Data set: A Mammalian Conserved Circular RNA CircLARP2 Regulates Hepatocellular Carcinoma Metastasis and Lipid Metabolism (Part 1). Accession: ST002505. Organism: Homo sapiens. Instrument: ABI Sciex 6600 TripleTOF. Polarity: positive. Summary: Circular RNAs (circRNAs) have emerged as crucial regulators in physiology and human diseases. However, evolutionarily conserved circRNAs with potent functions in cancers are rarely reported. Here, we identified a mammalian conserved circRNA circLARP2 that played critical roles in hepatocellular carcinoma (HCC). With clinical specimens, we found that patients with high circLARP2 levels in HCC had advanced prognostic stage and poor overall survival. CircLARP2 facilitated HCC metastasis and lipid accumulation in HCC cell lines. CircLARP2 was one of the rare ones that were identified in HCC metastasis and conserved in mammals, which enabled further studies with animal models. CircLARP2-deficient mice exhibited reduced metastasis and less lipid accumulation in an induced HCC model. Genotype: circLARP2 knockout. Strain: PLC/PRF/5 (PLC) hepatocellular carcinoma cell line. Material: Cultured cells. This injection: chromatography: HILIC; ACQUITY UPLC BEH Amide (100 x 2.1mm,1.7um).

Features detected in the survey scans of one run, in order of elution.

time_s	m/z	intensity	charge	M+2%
1136	759.697	1.0e7	1	17
1136	1496.404	8.1e6	1	77
1136	1032.985	5.3e6	1	25
1136	301.288	4.7e6	1	-
1136	1146.091	1.9e6	1	-
1137	799.728	6.0e6	1	23
1137	1531.483	5.2e6	1	74
1137	1002.978	4.1e6	1	-
1137	794.773	3.1e6	1	26
1137	1536.435	1.9e6	1	72
1138	976.961	1.3e7	1	38
1138	703.695	1.2e7	1	14
1138	1099.035	7.6e6	1	52
1138	981.916	4.1e6	1	25
1138	1505.466	2.6e6	1	58
1139	565.554	6.1e6	1	11
1140	677.679	2.2e7	1	13
1140	1073.018	1.8e7	1	38
1140	950.946	1.2e7	1	24
1140	1331.248	9.0e6	1	61
1140	733.684	6.3e6	1	-
1140	955.901	4.6e6	1	25
1140	1058.983	1.9e6	1	-
1140	1077.974	1.9e6	1	28
1140	1047.003	1.5e7	1	31
1140	649.590	1.1e7	1	-
1140	1032.966	7.9e6	1	34
1140	1051.959	2.1e6	1	-
1140	1037.923	1.8e6	1	29
1142	623.575	4.6e6	1	11
1142	1020.986	4.2e6	1	26
1143	1006.950	3.1e6	1	27
1144	813.744	3.7e6	1	19
1144	1087.035	1.9e6	1	36
1145	808.789	2.4e6	1	-
1146	1573.530	2.9e6	1	92
1146	287.273	2.1e6	-	-
1146	1061.019	2.1e6	1	38
1147	1547.514	2.0e7	1	70
1147	782.773	7.5e6	1	18
